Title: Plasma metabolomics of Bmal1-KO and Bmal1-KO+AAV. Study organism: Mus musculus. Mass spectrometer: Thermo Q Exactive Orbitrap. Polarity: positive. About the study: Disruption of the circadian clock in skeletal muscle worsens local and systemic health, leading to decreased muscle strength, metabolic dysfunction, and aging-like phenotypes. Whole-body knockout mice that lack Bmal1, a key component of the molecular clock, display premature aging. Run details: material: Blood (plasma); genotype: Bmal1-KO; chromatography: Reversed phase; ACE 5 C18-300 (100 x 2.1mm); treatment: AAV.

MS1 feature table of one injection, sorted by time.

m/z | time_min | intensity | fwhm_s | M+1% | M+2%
126.921 | 0.70 | 1.4e5 | 3 | - | -
394.083 | 0.70 | 1.3e5 | 5 | - | -
692.831 | 0.70 | 5.8e5 | 1 | 13 | -
708.806 | 0.70 | 5.8e5 | 1 | 23 | -
776.793 | 0.70 | 4.8e5 | 1 | 18 | -
760.818 | 0.70 | 3.7e5 | 1 | - | -
844.781 | 0.70 | 3.4e5 | 1 | 16 | -
860.756 | 0.70 | 3.1e5 | 1 | - | -
828.806 | 0.70 | 2.7e5 | 1 | - | -
164.929 | 0.70 | 2.2e5 | 1 | - | -
912.770 | 0.70 | 2.0e5 | 1 | - | -
185.041 | 0.70 | 1.9e5 | 4 | - | -
896.792 | 0.70 | 1.6e5 | 1 | - | -
980.754 | 0.70 | 1.5e5 | 1 | - | -
504.845 | 0.71 | 1.1e6 | 1 | - | -
488.871 | 0.71 | 9.8e5 | 1 | - | -
572.832 | 0.71 | 7.7e5 | 1 | - | -
520.818 | 0.71 | 6.2e5 | 1 | - | -
556.858 | 0.71 | 6.2e5 | 1 | - | -
640.819 | 0.71 | 6.2e5 | 1 | - | -
588.806 | 0.71 | 4.9e5 | 1 | - | -
624.845 | 0.71 | 4.8e5 | 1 | - | -
656.793 | 0.71 | 4.5e5 | 1 | - | -
506.843 | 0.71 | 4.1e5 | 1 | - | -
490.868 | 0.71 | 3.7e5 | 1 | - | -
698.777 | 0.71 | 3.7e5 | 1 | - | -
724.780 | 0.71 | 3.5e5 | 1 | - | -
574.829 | 0.71 | 3.4e5 | 1 | - | -
522.816 | 0.71 | 3.0e5 | 1 | - | -
792.768 | 0.71 | 2.8e5 | 1 | - | -
558.855 | 0.71 | 2.3e5 | 1 | - | -
740.758 | 0.71 | 2.2e5 | 1 | - | -
616.810 | 0.71 | 2.1e5 | 1 | - | -
590.804 | 0.71 | 2.1e5 | 1 | - | -
834.750 | 0.71 | 2.0e5 | 1 | - | -
180.903 | 0.71 | 1.5e5 | 1 | - | -
142.948 | 0.71 | 1.4e5 | 1 | - | -
82.027 | 0.71 | 1.4e5 | 5 | - | -
902.736 | 0.71 | 1.4e5 | 1 | - | -
284.909 | 0.71 | 1.1e6 | 1 | - | -
438.855 | 0.71 | 8.9e5 | 1 | - | -
494.816 | 0.71 | 7.9e5 | 1 | - | -
386.841 | 0.71 | 7.5e5 | 1 | - | -
354.893 | 0.71 | 7.1e5 | 1 | - | -
422.880 | 0.71 | 6.3e5 | 1 | - | -
562.803 | 0.71 | 5.6e5 | 1 | - | -
454.829 | 0.71 | 5.5e5 | 1 | - | -
480.836 | 0.71 | 4.4e5 | 2 | - | -
578.777 | 0.71 | 3.9e5 | 1 | - | -
630.789 | 0.71 | 3.9e5 | 1 | - | -
536.797 | 0.71 | 3.7e5 | 1 | - | -
564.800 | 0.71 | 3.4e5 | 1 | - | -
646.764 | 0.71 | 3.3e5 | 1 | - | -
604.783 | 0.71 | 3.2e5 | 1 | - | -
548.825 | 0.71 | 3.1e5 | 1 | - | -
632.786 | 0.71 | 3.0e5 | 1 | - | -
580.775 | 0.71 | 3.0e5 | 1 | - | -
714.752 | 0.71 | 2.8e5 | 1 | - | -
688.747 | 0.71 | 2.8e5 | 1 | - | -
672.771 | 0.71 | 2.5e5 | 1 | - | -
648.761 | 0.71 | 2.3e5 | 1 | - | -
606.782 | 0.71 | 2.3e5 | 1 | - | -
730.729 | 0.71 | 1.9e5 | 1 | - | -
267.976 | 0.71 | 1.3e5 | 1 | - | -
374.815 | 0.71 | 1.1e6 | 2 | - | -
342.868 | 0.71 | 1.1e6 | 1 | - | -
442.802 | 0.71 | 1.1e6 | 1 | - | -
444.800 | 0.71 | 7.8e5 | 1 | - | -
412.851 | 0.71 | 7.3e5 | 1 | - | -
316.857 | 0.71 | 7.2e5 | 1 | - | -
344.865 | 0.71 | 7.0e5 | 1 | - | -
496.813 | 0.71 | 6.4e5 | 1 | - | -
302.880 | 0.71 | 5.6e5 | 1 | - | -
252.865 | 0.71 | 5.5e5 | 2 | - | -
236.891 | 0.71 | 5.5e5 | 2 | - | -
468.809 | 0.71 | 5.4e5 | 1 | - | -
510.790 | 0.71 | 5.1e5 | 1 | - | -
554.771 | 0.71 | 4.9e5 | 1 | - | -
470.809 | 0.71 | 4.7e5 | 1 | - | -
552.774 | 0.71 | 4.7e5 | 1 | - | -
570.745 | 0.71 | 4.0e5 | 1 | - | -
512.787 | 0.71 | 3.8e5 | 1 | - | -
286.906 | 0.71 | 3.7e5 | 1 | - | -
318.854 | 0.71 | 3.6e5 | 1 | - | -
538.795 | 0.71 | 3.4e5 | 1 | - | -
268.839 | 0.71 | 3.4e5 | 2 | - | -
612.729 | 0.71 | 3.3e5 | 1 | - | -
622.758 | 0.71 | 3.1e5 | 1 | - | -
526.767 | 0.71 | 3.1e5 | 1 | - | -
528.766 | 0.71 | 3.0e5 | 1 | - | -
568.748 | 0.71 | 3.0e5 | 1 | - | -
638.733 | 0.71 | 2.9e5 | 1 | - | -
620.760 | 0.71 | 2.7e5 | 1 | - | -
596.753 | 0.71 | 2.6e5 | 1 | - | -
654.709 | 0.71 | 2.4e5 | 1 | - | -
680.715 | 0.71 | 2.3e5 | 1 | - | -
594.753 | 0.71 | 2.2e5 | 1 | - | -
678.719 | 0.71 | 1.5e5 | 1 | - | -
572.743 | 0.71 | 1.4e5 | 1 | - | -
376.812 | 0.72 | 8.3e5 | 2 | - | -
484.787 | 0.72 | 6.3e5 | 1 | - | -
402.822 | 0.72 | 6.1e5 | 1 | - | -
486.785 | 0.72 | 5.7e5 | 1 | - | -
150.932 | 0.72 | 4.8e5 | 2 | - | -
502.758 | 0.72 | 4.6e5 | 1 | - | -
458.779 | 0.72 | 4.2e5 | 1 | - | -
460.778 | 0.72 | 4.1e5 | 1 | - | -
544.742 | 0.72 | 4.1e5 | 1 | - | -
420.794 | 0.72 | 4.1e5 | 1 | - | -
500.761 | 0.72 | 4.0e5 | 1 | - | -
586.722 | 0.72 | 3.0e5 | 1 | - | -
628.704 | 0.72 | 2.8e5 | 1 | - | -
542.745 | 0.72 | 2.7e5 | 1 | - | -
516.736 | 0.72 | 2.6e5 | 2 | - | -
670.687 | 0.72 | 2.5e5 | 1 | - | -
644.680 | 0.72 | 2.4e5 | 1 | - | -
488.782 | 0.72 | 2.4e5 | 1 | - | -
610.731 | 0.72 | 2.3e5 | 1 | - | -
546.740 | 0.72 | 2.2e5 | 1 | - | -
584.724 | 0.72 | 2.1e5 | 1 | - | -
686.662 | 0.72 | 2.1e5 | 1 | - | -
626.706 | 0.72 | 2.0e5 | 1 | - | -
504.756 | 0.72 | 1.8e5 | 1 | - | -
211.191 | 0.72 | 1.7e5 | 2 | - | -
604.699 | 0.72 | 1.7e5 | 1 | - | -
702.637 | 0.72 | 1.7e5 | 1 | - | -
668.688 | 0.72 | 1.4e5 | 1 | - | -
292.851 | 0.72 | 1.1e6 | 2 | - | -
434.771 | 0.72 | 9.7e5 | 2 | - | -
432.774 | 0.72 | 8.8e5 | 2 | - | -
164.909 | 0.72 | 6.8e5 | 2 | - | -
274.881 | 0.72 | 6.6e5 | 1 | - | -
450.746 | 0.72 | 6.3e5 | 2 | - | -
476.755 | 0.72 | 6.0e5 | 2 | - | -
334.836 | 0.72 | 5.3e5 | 2 | - | -
390.793 | 0.72 | 5.3e5 | 2 | - | -
210.887 | 0.72 | 5.2e5 | 2 | - | -
534.713 | 0.72 | 4.9e5 | 2 | - | -
474.758 | 0.72 | 4.9e5 | 2 | - | -
332.839 | 0.72 | 4.7e5 | 2 | - | -
436.769 | 0.72 | 4.0e5 | 2 | - | -
478.753 | 0.72 | 3.9e5 | 2 | - | -
560.717 | 0.72 | 3.7e5 | 1 | - | -
518.735 | 0.72 | 3.5e5 | 1 | - | -
494.727 | 0.72 | 3.4e5 | 2 | - | -
618.675 | 0.72 | 3.1e5 | 1 | - | -
532.716 | 0.72 | 3.0e5 | 1 | - | -
592.670 | 0.72 | 3.0e5 | 2 | - | -
558.719 | 0.72 | 2.8e5 | 1 | - | -
602.699 | 0.72 | 2.6e5 | 1 | - | -
620.672 | 0.72 | 2.2e5 | 1 | - | -
636.648 | 0.72 | 2.1e5 | 1 | - | -
574.694 | 0.72 | 2.0e5 | 2 | - | -
650.625 | 0.72 | 2.0e5 | 2 | - | -
676.633 | 0.72 | 2.0e5 | 1 | - | -
578.690 | 0.72 | 2.0e5 | 1 | - | -
692.608 | 0.72 | 1.9e5 | 1 | - | -
562.714 | 0.72 | 1.9e5 | 2 | - | -
600.701 | 0.72 | 1.8e5 | 1 | - | -
660.656 | 0.72 | 1.8e5 | 1 | - | -
520.733 | 0.72 | 1.7e5 | 2 | - | -
404.819 | 0.72 | 1.7e5 | 1 | - | -
336.832 | 0.72 | 1.6e5 | 2 | - | -
736.587 | 0.72 | 1.6e5 | 1 | - | -
616.677 | 0.72 | 1.6e5 | 1 | - | -
678.632 | 0.72 | 1.5e5 | 1 | - | -
728.643 | 0.72 | 1.5e5 | 1 | - | -
688.658 | 0.72 | 1.4e5 | 1 | - | -
718.616 | 0.72 | 1.4e5 | 1 | - | -
306.828 | 0.72 | 9.5e5 | 2 | - | -
406.771 | 0.72 | 9.2e5 | 2 | - | -
284.820 | 0.72 | 8.0e5 | 2 | - | -
308.825 | 0.72 | 6.9e5 | 2 | - | -
410.765 | 0.72 | 6.3e5 | 2 | - | -
492.730 | 0.72 | 6.0e5 | 2 | - | -
392.792 | 0.72 | 6.0e5 | 2 | - | -
550.688 | 0.72 | 4.8e5 | 2 | - | -
448.748 | 0.72 | 4.7e5 | 2 | - | -
324.805 | 0.72 | 4.1e5 | 2 | - | -
468.723 | 0.72 | 4.1e5 | 2 | - | -
490.732 | 0.72 | 4.1e5 | 2 | - | -
352.807 | 0.72 | 4.0e5 | 2 | - | -
464.728 | 0.72 | 3.9e5 | 2 | - | -
552.685 | 0.72 | 3.1e5 | 2 | - | -
166.906 | 0.72 | 3.0e5 | 2 | - | -
510.702 | 0.72 | 3.0e5 | 2 | - | -
536.711 | 0.72 | 2.8e5 | 2 | - | -
610.644 | 0.72 | 2.7e5 | 2 | - | -
548.690 | 0.72 | 2.6e5 | 1 | - | -
268.845 | 0.72 | 2.6e5 | 2 | - | -
576.692 | 0.72 | 2.5e5 | 2 | - | -
634.649 | 0.72 | 2.5e5 | 2 | - | -
594.668 | 0.72 | 2.4e5 | 2 | - | -
193.035 | 0.72 | 2.1e5 | 1 | - | -
694.605 | 0.72 | 1.9e5 | 2 | - | -
652.624 | 0.72 | 1.9e5 | 1 | - | -
177.061 | 0.72 | 1.6e5 | 2 | - | -
734.591 | 0.72 | 1.4e5 | 1 | - | -
590.671 | 0.72 | 1.3e5 | 2 | - | -
794.541 | 0.72 | 1.3e5 | 1 | - | -
